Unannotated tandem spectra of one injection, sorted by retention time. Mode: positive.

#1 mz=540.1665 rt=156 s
149.0835 4, 152.0878 13, 182.0626 5, 232.9730 5, 237.0644 4, 285.1371 10, 300.1368 9, 300.1647 15, 301.1695 8, 315.0023 4, 333.1370 5, 336.0951 7, 343.1102 5, 345.0583 11, 369.9828 6, 380.0988 6, 384.9714 4, 433.4466 4, 437.1400 7, 441.1062 5, 487.1615 4, 490.2686 5, 493.7824 4, 537.1023 11, 537.2866 5, 538.1134 12, 538.1604 9, 540.1688 100

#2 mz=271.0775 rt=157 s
156.0104 10, 163.0209 7, 211.0574 12, 230.9895 5, 234.0050 8, 249.0445 6, 271.0810 100

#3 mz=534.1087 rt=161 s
169.1017 8, 268.0169 6, 270.0643 6, 274.9994 8, 278.8718 7, 311.0588 7, 314.0411 5, 327.0590 6, 337.1045 12, 340.0695 15, 341.0649 7, 345.1321 6, 358.0725 23, 362.9412 6, 377.0915 7, 396.9591 5, 401.4790 8, 414.9278 7, 424.4525 6, 429.0152 8, 430.0355 8, 454.4498 6, 455.7673 5, 470.5255 6, 470.8877 5, 477.0966 6, 492.4124 10, 534.1060 100

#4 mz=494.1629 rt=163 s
151.0999 5, 152.0910 5, 189.1554 6, 208.0420 8, 285.1396 48, 298.1510 5, 299.1589 12, 300.1606 43, 301.1655 16, 304.0428 10, 305.0390 5, 331.1328 5, 332.1552 7, 334.8614 9, 337.0616 6, 357.8990 9, 358.9241 5, 363.8310 5, 376.4530 5, 381.2220 6, 432.3973 6, 451.1310 6, 457.9711 6, 464.9907 5, 469.0557 6, 478.1956 5, 491.1693 5, 494.1604 100

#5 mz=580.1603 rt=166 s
151.1012 8, 165.0955 9, 182.0652 34, 183.0672 13, 272.0086 7, 285.1451 8, 299.1680 10, 300.1670 44, 331.1335 16, 333.1467 100, 334.1522 22, 349.0663 10, 364.1119 7, 365.1171 13, 459.0028 7, 474.1659 13, 480.0242 9, 482.9381 7, 500.7888 9, 503.5399 8, 518.0417 8, 518.1609 96, 519.1588 16, 520.1548 9, 523.0850 9, 528.6105 7, 562.1481 71, 580.1678 30

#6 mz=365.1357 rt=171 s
139.0714 5, 150.0897 10, 152.0865 22, 166.0835 9, 168.1010 6, 182.0424 9, 184.0989 7, 198.0399 5, 214.0473 5, 219.0078 7, 243.1934 5, 251.0894 5, 260.0607 6, 268.0714 5, 285.8267 5, 300.0037 5, 301.9738 5, 315.8992 5, 327.2144 4, 342.8896 7, 365.1324 100

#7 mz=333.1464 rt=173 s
120.0784 2, 136.0720 2, 137.0661 1, 149.0571 9, 150.0615 1, 150.0891 10, 151.0937 7, 152.0860 12, 153.0905 2, 166.0277 1, 168.1002 4, 182.0620 29, 183.0638 3, 184.0623 2, 186.9616 1, 220.9247 1, 250.0816 1, 284.1072 1, 284.1347 1, 285.1441 1, 299.1580 2, 300.1614 6, 301.1731 1, 317.1195 1, 331.1264 5, 331.2220 1, 333.1455 100

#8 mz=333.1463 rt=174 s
120.0755 2, 136.0428 1, 136.0728 1, 149.0578 3, 150.0888 8, 151.0957 8, 152.0887 7, 153.0927 1, 164.0791 1, 166.0289 1, 168.1025 3, 182.0622 25, 183.0662 2, 184.0588 2, 231.0950 1, 238.9686 1, 255.1364 1, 283.1202 1, 292.0636 1, 298.9951 1, 299.1601 4, 300.1666 8, 301.1671 1, 309.1156 1, 324.9341 1, 331.1290 6, 331.2050 2, 333.1460 100

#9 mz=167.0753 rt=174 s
84.9562 13, 121.0570 4, 121.0833 5, 122.0922 4, 125.9808 7, 136.0712 37, 140.0316 9, 150.0871 12, 151.0972 100, 152.1045 9

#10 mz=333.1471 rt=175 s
120.0778 2, 136.0549 1, 136.0713 3, 149.0562 25, 150.0616 4, 150.0900 14, 151.0961 8, 152.0869 13, 153.0863 4, 166.0252 3, 168.0970 5, 172.9685 1, 182.0620 27, 183.0628 3, 183.1208 1, 184.0597 4, 230.9459 2, 247.0627 2, 258.1396 2, 276.9458 3, 282.1113 2, 282.8862 2, 285.1694 2, 300.1638 6, 301.1612 2, 331.1316 27, 331.2017 5, 333.1471 100

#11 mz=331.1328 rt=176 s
109.0903 3, 145.0462 3, 149.0594 13, 150.0909 9, 151.0977 6, 152.0875 5, 152.9988 3, 168.0974 3, 177.0259 2, 182.0600 12, 228.1331 2, 240.1822 3, 248.8886 3, 253.1404 3, 258.1311 6, 267.0870 4, 269.9812 4, 272.1499 6, 282.1155 5, 283.1219 2, 284.1263 4, 285.9966 3, 286.1027 3, 298.1566 4, 300.1844 2, 316.1113 5, 329.2102 7, 331.1301 100

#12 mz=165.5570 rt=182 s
84.9563 35, 98.9886 33, 101.0043 39, 109.0988 49, 110.0766 46, 113.0361 47, 125.9868 40, 126.0613 100, 127.0690 40, 143.9877 88

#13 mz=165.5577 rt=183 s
125.9850 100, 126.0305 66, 126.0606 71, 138.0668 98, 143.9819 80, 155.0518 76, 162.0058 54

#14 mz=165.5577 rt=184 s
84.9538 62, 100.0650 42, 103.0269 29, 125.9803 30, 126.0645 30, 143.9982 29, 148.0710 100

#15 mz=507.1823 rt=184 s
152.0895 26, 153.0848 8, 199.0155 12, 203.1043 7, 209.0697 8, 243.1494 8, 268.2152 7, 275.2188 7, 285.1445 42, 287.1362 8, 289.9744 7, 299.1621 10, 300.1707 69, 301.1661 20, 313.1806 9, 329.1658 10, 330.8571 7, 346.8526 7, 368.2778 7, 393.0264 7, 399.0682 8, 407.0587 10, 410.0515 8, 439.9911 8, 448.2769 7, 467.0003 10, 505.2541 20, 507.1840 100

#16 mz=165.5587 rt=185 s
84.9547 100, 114.0147 24, 125.0475 35, 138.0649 45, 143.9949 70

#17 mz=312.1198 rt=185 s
83.0175 3, 86.0342 3, 120.0868 4, 130.0491 3, 149.0549 11, 149.0989 3, 175.1161 3, 180.0832 3, 192.8432 2, 205.0003 2, 212.8995 3, 213.0072 2, 216.1406 2, 230.0651 6, 232.9877 2, 234.1320 3, 236.9516 3, 247.0657 2, 249.1222 3, 255.0719 2, 260.1218 3, 271.0982 4, 277.1473 4, 293.0780 2, 295.0956 5, 296.0831 2, 310.2032 22, 312.1212 100

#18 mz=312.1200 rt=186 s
85.0222 32, 86.0264 3, 95.0457 5, 108.0863 4, 120.9864 4, 121.0976 8, 142.9431 4, 144.1037 4, 149.0562 31, 149.0943 7, 167.0995 4, 170.0855 4, 212.9899 4, 230.0643 3, 232.0558 6, 235.1158 5, 241.0958 4, 251.1290 6, 266.9142 7, 270.0835 4, 272.0962 7, 275.1364 4, 276.1443 4, 278.0069 7, 289.0790 6, 310.1355 6, 310.2003 86, 312.1203 100

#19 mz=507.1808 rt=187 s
136.0739 4, 137.0614 2, 149.0840 7, 152.0879 8, 152.1935 2, 165.1007 2, 166.1024 3, 182.0634 2, 227.1275 2, 240.1109 2, 269.1545 2, 271.1686 4, 281.1461 3, 285.1439 30, 286.1488 10, 293.9841 2, 300.1671 65, 301.1673 13, 331.1344 5, 332.9350 3, 333.1263 2, 354.4101 2, 364.1053 3, 365.1163 3, 367.1099 2, 445.1908 4, 489.1685 2, 507.1825 100

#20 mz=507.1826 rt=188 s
83.0154 4, 136.0731 7, 152.0873 30, 250.9873 3, 256.1382 3, 271.1610 3, 285.1404 23, 286.1205 3, 286.1585 3, 295.2229 3, 299.1620 6, 300.1687 91, 301.1697 19, 310.9928 3, 328.8007 3, 332.1233 4, 360.0470 4, 360.7869 3, 364.1020 4, 367.1201 3, 390.0737 3, 406.8647 3, 426.4834 5, 445.1842 7, 446.9996 3, 451.0505 4, 489.8440 3, 507.1810 100

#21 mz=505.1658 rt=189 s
136.0740 2, 149.0846 3, 152.0872 12, 153.0881 3, 165.0956 5, 182.0566 6, 255.1363 2, 269.1438 2, 270.1147 2, 271.1631 4, 280.1468 2, 281.1469 3, 285.1417 30, 286.1537 6, 296.2954 2, 299.1583 6, 300.0906 2, 300.1678 100, 301.1151 3, 301.1702 14, 334.8826 3, 364.1133 2, 396.0612 2, 422.7675 2, 476.0135 2, 505.1656 93

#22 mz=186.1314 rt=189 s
107.0503 9, 126.0829 6, 127.0898 7, 131.9732 5, 135.9449 6, 143.9565 5, 144.9858 7, 145.0968 18, 147.0798 5, 155.9631 4, 163.1111 100, 163.9367 5, 164.1097 6, 174.9749 7, 180.9751 4, 181.1257 12, 181.9479 6, 186.1326 24

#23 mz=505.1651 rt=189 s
136.0753 4, 152.0863 16, 156.9464 4, 164.9095 3, 165.0963 5, 182.0634 7, 199.0601 3, 258.1584 4, 281.1445 5, 285.1452 53, 286.1416 9, 287.0981 3, 287.1468 3, 298.2669 3, 299.1574 9, 300.1667 94, 301.1721 18, 302.1444 8, 302.1734 8, 331.1215 4, 363.9156 3, 364.1163 3, 365.1192 4, 394.8486 4, 406.7974 4, 426.4821 4, 463.9601 3, 505.1668 100

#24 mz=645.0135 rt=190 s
83.0171 27, 145.1009 32, 177.0131 24, 234.9229 27, 331.1608 23, 337.1005 27, 339.2191 29, 356.8518 28, 366.9666 29, 401.0176 26, 404.0138 28, 409.1595 23, 412.8250 27, 430.2944 100, 437.1731 27, 475.0424 24, 487.7211 24, 491.8805 31, 491.9997 26, 508.9553 38, 512.7781 24, 540.0676 33, 553.0615 26, 583.1578 26, 584.9718 26, 606.8035 28, 641.8815 33, 645.0223 88

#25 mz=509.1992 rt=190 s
121.0859 4, 121.1035 6, 137.0030 4, 149.0784 7, 152.0865 28, 193.0154 4, 282.1534 7, 284.6878 3, 285.1431 58, 286.1443 31, 296.8952 6, 299.1629 15, 299.2329 3, 300.1649 93, 300.2814 3, 301.1718 21, 302.1389 5, 302.1655 6, 331.1295 6, 372.8047 3, 376.9345 4, 419.9938 5, 447.8722 5, 448.7679 5, 462.0331 4, 469.0582 4, 507.1819 100, 507.2641 4

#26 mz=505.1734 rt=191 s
149.0793 6, 152.0876 42, 165.0860 8, 184.0840 6, 211.0357 6, 214.9206 5, 227.1794 8, 242.1231 5, 255.1314 5, 257.1413 6, 269.1667 9, 271.1579 5, 285.1420 91, 286.1454 12, 299.1641 16, 300.1067 6, 300.1652 100, 301.1749 23, 311.0505 6, 316.1284 6, 323.0271 5, 338.1131 7, 400.0637 6, 400.4883 7, 413.7790 6, 447.4901 7, 448.1057 6, 505.1664 50

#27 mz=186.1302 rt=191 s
75.0194 6, 79.0228 7, 80.0164 6, 119.9951 7, 121.1016 8, 127.0916 30, 145.1024 28, 163.0022 17, 163.1139 100, 163.1730 8, 163.9350 7, 164.1037 8, 167.1061 5, 174.9968 8, 181.0982 6, 181.1232 20

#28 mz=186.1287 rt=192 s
75.0222 6, 77.0003 8, 127.0906 13, 143.9589 5, 144.9907 7, 145.0298 7, 145.1025 49, 163.1125 100, 163.9396 6, 164.1102 16, 167.1268 6, 181.1233 21, 181.9495 7, 182.1135 6, 186.1299 32

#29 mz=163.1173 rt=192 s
75.0211 51, 80.0210 71, 119.0427 36, 121.9713 67, 128.0468 100, 131.0500 71, 161.0678 73

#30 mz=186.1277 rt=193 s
76.0237 9, 76.9991 7, 84.9511 7, 93.0405 6, 121.0707 8, 127.0891 21, 145.1006 53, 146.1038 5, 163.0002 8, 163.1143 100, 164.1116 22, 174.9724 8, 176.0891 5, 181.1232 9, 181.9472 7, 186.1312 9

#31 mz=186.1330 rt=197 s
75.0179 4, 79.0160 5, 123.9458 4, 125.9813 3, 127.0913 29, 139.1035 4, 145.1018 16, 162.9847 8, 162.9987 8, 163.1139 100, 173.0875 6, 181.0145 4, 181.1247 25, 181.2316 3, 182.1285 8, 183.1285 4

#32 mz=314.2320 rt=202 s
149.0565 100, 153.1255 7, 156.9395 8, 166.0340 7, 182.9622 9, 212.9741 6, 216.8590 9, 250.9557 6, 251.1053 8, 254.9396 7, 255.1516 18, 256.1602 5

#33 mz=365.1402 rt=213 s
83.0172 6, 127.1094 5, 199.0398 7, 222.8445 4, 234.9269 5, 245.1953 5, 250.1516 4, 261.2027 5, 282.1109 5, 305.8951 12, 320.9068 4, 321.1304 7, 321.8952 5, 323.0620 5, 324.0849 4, 324.9044 5, 331.2243 4, 343.0178 6, 345.0457 5, 351.9054 6, 360.2006 4, 363.1355 7, 365.1402 100

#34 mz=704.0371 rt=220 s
176.0274 6, 235.0948 4, 259.0613 5, 260.9299 5, 292.1369 4, 435.1952 4, 437.9429 4, 439.1304 4, 473.9123 5, 522.8801 6, 534.8944 3, 535.3771 6, 553.9385 5, 578.7198 4, 578.8530 5, 579.9606 6, 585.7167 11, 595.0213 4, 596.9040 4, 619.2602 5, 637.5378 3, 642.6888 3, 642.9543 3, 644.0135 100, 645.0138 20, 646.0238 9, 648.0489 6, 687.0084 3

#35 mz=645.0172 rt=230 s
150.9885 25, 158.0025 35, 197.0330 25, 362.8788 32, 436.9440 45, 443.9926 71, 456.7549 29, 457.8614 24, 461.0765 20, 491.0698 19, 491.9215 24, 507.8403 31, 510.9388 36, 513.9204 36, 524.7571 44, 529.7057 27, 539.8694 23, 543.7685 23, 587.0471 25, 598.9675 23, 621.0267 27, 621.0774 20, 645.0082 100

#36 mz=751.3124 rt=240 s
129.9679 5, 130.0520 6, 182.9315 5, 302.0025 6, 303.1239 4, 337.1100 14, 360.8695 4, 386.8297 4, 437.1246 4, 437.1917 100, 438.1826 28, 439.2037 7, 461.8951 4, 484.8014 4, 526.6662 9, 534.0905 7, 537.0016 8, 551.0145 6, 580.7286 6, 614.9781 5, 629.6311 5, 632.8107 4, 644.0089 6, 674.2664 4, 714.0903 5, 727.0351 5, 731.8818 6, 749.1429 5

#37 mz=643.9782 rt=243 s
83.0185 54, 314.0946 41, 324.9806 59, 335.1029 46, 351.0183 39, 354.8618 67, 365.1301 57, 396.1903 48, 398.2110 50, 402.8264 46, 408.0538 35, 485.4643 100, 488.8126 46, 494.0106 35, 519.0099 50, 538.8100 65, 543.5004 52, 557.9271 50, 558.0287 43, 561.3633 57, 584.3971 39, 602.0149 35

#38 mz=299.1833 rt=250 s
232.9777 6, 266.9948 6, 274.9227 8, 279.2391 4, 283.1566 6, 284.2943 5, 297.2429 11, 299.1823 100

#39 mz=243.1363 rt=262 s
180.0012 5, 198.0029 8, 199.9627 4, 235.1175 5, 243.1340 100

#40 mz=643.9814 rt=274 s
195.0014 69, 322.8924 56, 333.0294 50, 337.1449 62, 390.0471 69, 411.8269 72, 466.7035 56, 475.8306 66, 540.7948 62, 540.9993 62, 544.9393 50, 559.7344 72, 574.7791 62, 599.0016 75, 599.7345 59, 630.0437 100

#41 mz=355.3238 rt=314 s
77.0001 7, 80.9440 7, 83.0183 8, 83.0831 7, 95.0335 10, 107.0482 6, 111.0595 8, 141.1047 11, 143.0895 8, 145.1018 8, 147.0810 7, 158.9667 9, 167.1055 9, 237.2303 7, 241.8772 6, 257.0952 8, 295.1550 7, 295.2826 13, 301.2545 10, 313.2909 35, 331.3027 100, 332.2178 7, 332.3075 18, 333.0364 6, 333.2957 7, 338.3282 11, 353.1445 8

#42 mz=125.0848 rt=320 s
84.0407 100, 115.9589 67, 116.9690 61

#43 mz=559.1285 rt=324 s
180.1125 3, 191.0820 5, 193.1539 3, 223.0668 4, 224.0612 6, 225.0604 4, 262.0297 5, 267.0092 6, 283.0548 4, 284.8241 6, 301.0339 4, 311.2877 4, 356.0762 7, 357.0732 4, 357.1929 4, 358.0684 4, 366.7979 4, 370.8685 4, 373.1106 5, 374.1061 3, 380.7889 4, 392.9456 4, 407.9973 4, 431.0779 3, 448.1221 4, 508.1086 3, 556.3484 3, 559.1301 100

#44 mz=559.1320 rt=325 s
190.8990 1, 207.0355 1, 223.0527 3, 224.0632 3, 225.0498 4, 226.0403 2, 227.0420 2, 251.0488 1, 266.9990 1, 268.0031 2, 282.2841 1, 283.0624 2, 285.0032 1, 295.8482 2, 299.0693 2, 301.0553 4, 334.9357 2, 355.0730 3, 357.0674 7, 360.0605 3, 364.9472 2, 371.0998 2, 372.1000 6, 373.1005 7, 374.0966 6, 447.1073 1, 534.9337 2, 559.1320 100

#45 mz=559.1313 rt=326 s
207.0348 3, 223.0617 5, 224.0626 2, 225.0612 5, 226.0496 2, 287.0083 3, 299.0763 2, 301.0587 5, 302.0659 3, 303.2582 4, 342.0268 3, 356.0766 5, 357.0722 7, 358.0670 4, 371.1030 2, 373.1064 7, 374.0958 2, 431.7410 2, 433.0986 2, 437.2830 2, 455.0182 3, 476.6660 2, 521.8064 3, 523.2549 2, 530.7660 2, 544.2379 2, 556.3047 2, 559.1337 100

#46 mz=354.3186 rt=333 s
75.0220 14, 97.0949 15, 99.0587 9, 111.0546 8, 117.0706 11, 121.0629 8, 131.0900 23, 147.0787 11, 149.0945 8, 153.0965 9, 161.0945 7, 167.1752 7, 169.9798 6, 173.1285 8, 296.2660 6, 313.2977 32, 315.1981 10, 329.9314 6, 330.2933 8, 331.2583 8, 331.2994 45, 331.7164 6, 332.3077 34, 333.3011 11, 333.3240 8, 337.2568 6, 352.0865 7, 354.3202 100

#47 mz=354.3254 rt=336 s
76.9998 8, 83.0815 7, 89.0370 10, 107.0438 8, 113.0217 7, 113.0700 18, 125.1272 7, 131.0843 7, 133.9752 8, 139.1103 6, 147.0769 16, 153.1065 6, 243.1911 6, 258.9814 7, 262.1584 6, 295.2892 9, 296.2867 10, 308.9047 6, 313.2906 17, 316.0918 7, 331.3047 100, 332.2964 20, 332.9105 7, 337.1288 6, 343.7743 11, 349.3147 17, 350.3150 12, 354.3210 51

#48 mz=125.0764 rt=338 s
75.9222 9, 83.0559 25, 113.0091 14, 115.9594 16, 116.9651 18, 125.0786 100

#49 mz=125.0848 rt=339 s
85.0398 31, 102.9531 21, 115.9600 100

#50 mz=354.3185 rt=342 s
77.0014 6, 93.0339 6, 101.0383 9, 103.0708 8, 111.0416 6, 111.1080 5, 113.0783 5, 117.0689 5, 128.0938 6, 131.0804 5, 143.9597 5, 147.0886 6, 149.0951 9, 163.0303 5, 223.0867 5, 228.1648 5, 251.2708 11, 295.2823 12, 306.8709 6, 313.2979 28, 314.2988 7, 321.2722 6, 324.8243 6, 331.3071 100, 332.3057 24, 333.3024 7, 349.3221 6, 354.3183 58

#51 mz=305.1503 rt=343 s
153.9316 39, 223.0931 30, 234.8969 100, 272.8907 42, 280.8999 84, 281.9062 28, 282.8987 64, 287.0473 25, 303.1402 25

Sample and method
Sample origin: Homo sapiens
Acquired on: maXis
Study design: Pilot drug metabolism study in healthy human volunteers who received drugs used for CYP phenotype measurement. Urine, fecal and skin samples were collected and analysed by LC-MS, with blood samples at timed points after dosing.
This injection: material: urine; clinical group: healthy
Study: DrugMetabolism
